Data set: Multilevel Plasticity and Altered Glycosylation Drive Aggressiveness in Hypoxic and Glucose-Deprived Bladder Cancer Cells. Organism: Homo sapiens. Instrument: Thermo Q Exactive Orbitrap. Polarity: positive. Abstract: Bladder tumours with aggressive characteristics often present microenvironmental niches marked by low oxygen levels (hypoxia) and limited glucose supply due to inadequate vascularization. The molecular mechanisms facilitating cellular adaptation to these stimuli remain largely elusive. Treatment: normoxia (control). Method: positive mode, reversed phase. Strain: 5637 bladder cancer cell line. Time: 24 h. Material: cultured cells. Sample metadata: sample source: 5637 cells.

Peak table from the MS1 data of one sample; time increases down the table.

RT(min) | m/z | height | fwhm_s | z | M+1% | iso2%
3.15 | 145.044 | 6.8e4 | 9 | - | - | -
3.17 | 254.097 | 1.3e5 | 5 | - | - | -
3.17 | 190.159 | 1.2e5 | 94 | - | - | -
3.17 | 108.001 | 9.3e4 | 44 | - | - | -
3.19 | 251.164 | 1.9e5 | 11 | - | - | -
3.19 | 309.167 | 8.2e4 | 6 | - | - | -
3.19 | 309.948 | 8.1e4 | 31 | - | - | -
3.19 | 115.968 | 7.2e4 | 79 | - | - | -
3.19 | 179.986 | 5.6e4 | 10 | - | - | -
3.21 | 197.117 | 2.8e5 | 9 | - | - | -
3.21 | 186.185 | 1.1e5 | 6 | - | - | -
3.21 | 154.985 | 1.0e5 | 14 | - | - | -
3.21 | 143.045 | 9.4e4 | 19 | - | - | -
3.21 | 156.984 | 8.1e4 | 20 | - | - | -
3.21 | 140.488 | 6.8e4 | 8 | - | - | -
3.23 | 158.190 | 3.4e5 | 6 | - | - | -
3.25 | 113.960 | 1.5e5 | 26 | - | - | -
3.25 | 202.102 | 8.1e4 | 56 | - | - | -
3.25 | 125.982 | 7.7e4 | 26 | - | - | -
3.25 | 129.054 | 5.5e4 | 10 | - | - | -
3.27 | 167.154 | 1.7e5 | 6 | - | - | -
3.27 | 245.948 | 9.6e4 | 139 | - | - | -
3.27 | 113.951 | 9.5e4 | 19 | - | - | -
3.27 | 107.071 | 8.1e4 | 25 | - | - | -
3.27 | 197.154 | 7.6e4 | 11 | - | - | -
3.27 | 196.094 | 6.1e4 | 5 | - | - | -
3.27 | 127.021 | 5.9e4 | 11 | - | - | -
3.29 | 135.980 | 1.9e5 | 21 | - | - | -
3.29 | 113.997 | 1.7e5 | 13 | - | - | -
3.29 | 200.083 | 9.0e4 | 19 | - | - | -
3.29 | 379.084 | 7.3e4 | 14 | - | - | -
3.29 | 133.927 | 6.8e4 | 14 | - | - | -
3.29 | 202.016 | 6.6e4 | 6 | - | - | -
3.29 | 125.991 | 6.4e4 | 24 | - | - | -
3.31 | 113.932 | 1.7e5 | 20 | - | - | -
3.31 | 170.118 | 8.8e4 | 69 | - | - | -
3.31 | 217.047 | 8.0e4 | 21 | - | - | -
3.31 | 156.138 | 6.7e4 | 11 | - | - | -
3.33 | 216.159 | 2.0e5 | 5 | - | - | -
3.33 | 186.149 | 9.8e4 | 10 | - | - | -
3.33 | 134.097 | 6.3e4 | 36 | - | - | -
3.33 | 392.288 | 5.9e4 | 15 | - | - | -
3.33 | 165.127 | 5.7e4 | 10 | - | - | -
3.35 | 225.148 | 7.0e4 | 14 | - | - | -
3.35 | 233.967 | 6.3e4 | 5 | - | - | -
3.37 | 113.996 | 2.0e5 | 54 | - | - | -
3.37 | 248.164 | 1.3e5 | 6 | - | - | -
3.37 | 101.985 | 7.3e4 | 13 | - | - | -
3.37 | 249.185 | 6.9e4 | 25 | - | - | -
3.37 | 156.984 | 6.6e4 | 7 | - | - | -
3.37 | 149.030 | 6.1e4 | 10 | - | - | -
3.37 | 205.972 | 5.9e4 | 11 | - | - | -
3.40 | 197.001 | 2.5e5 | 306 | - | - | -
3.40 | 309.227 | 1.9e5 | 7 | - | - | -
3.40 | 257.042 | 6.9e4 | 10 | - | - | -
3.42 | 136.064 | 2.2e5 | 32 | - | - | -
3.42 | 241.068 | 1.6e5 | 21 | - | - | -
3.42 | 217.990 | 1.5e5 | 11 | - | - | -
3.42 | 136.005 | 1.1e5 | 31 | - | - | -
3.42 | 151.096 | 1.1e5 | 33 | - | - | -
3.42 | 105.492 | 1.0e5 | 19 | - | - | -
3.42 | 83.086 | 8.9e4 | 131 | - | - | -
3.42 | 179.072 | 6.9e4 | 70 | - | - | -
3.44 | 259.016 | 1.8e5 | 11 | - | - | -
3.44 | 190.944 | 1.4e5 | 197 | - | - | -
3.44 | 144.037 | 1.1e5 | 173 | - | - | -
3.44 | 243.044 | 1.0e5 | 11 | - | - | -
3.44 | 162.091 | 7.4e4 | 10 | - | - | -
3.44 | 302.914 | 7.1e4 | 9 | - | - | -
3.44 | 141.127 | 6.9e4 | 25 | - | - | -
3.46 | 154.984 | 1.2e5 | 93 | - | - | -
3.46 | 183.138 | 9.3e4 | 52 | - | - | -
3.46 | 199.180 | 8.2e4 | 28 | - | - | -
3.48 | 121.029 | 1.9e5 | 5 | - | - | -
3.48 | 113.960 | 1.4e5 | 15 | - | - | -
3.48 | 113.970 | 7.9e4 | 18 | - | - | -
3.50 | 183.078 | 1.5e5 | 6 | - | - | -
3.52 | 289.027 | 2.7e5 | 9 | - | - | -
3.52 | 248.000 | 1.5e5 | 7 | - | - | -
3.52 | 273.054 | 1.5e5 | 6 | - | - | -
3.52 | 236.050 | 1.4e5 | 9 | - | - | -
3.52 | 153.054 | 1.2e5 | 17 | - | - | -
3.52 | 160.987 | 8.7e4 | 152 | - | - | -
3.52 | 157.974 | 7.1e4 | 16 | - | - | -
3.52 | 181.159 | 6.6e4 | 22 | - | - | -
3.52 | 240.048 | 6.4e4 | 11 | - | - | -
3.54 | 198.004 | 3.1e5 | 6 | - | - | -
3.54 | 135.044 | 2.0e5 | 48 | - | - | -
3.54 | 143.045 | 8.8e4 | 7 | - | - | -
3.54 | 537.166 | 7.6e4 | 72 | - | - | -
3.54 | 125.991 | 5.5e4 | 7 | - | - | -
3.56 | 179.064 | 3.0e5 | 100 | - | - | -
3.56 | 121.029 | 1.8e5 | 9 | - | - | -
3.56 | 289.927 | 9.1e4 | 19 | - | - | -
3.56 | 165.051 | 7.1e4 | 11 | - | - | -
3.56 | 216.175 | 7.1e4 | 20 | - | - | -
3.56 | 138.091 | 6.9e4 | 15 | - | - | -
3.56 | 115.958 | 6.4e4 | 9 | - | - | -
3.56 | 528.498 | 5.9e4 | 13 | - | - | -
3.56 | 183.013 | 5.8e4 | 17 | - | - | -
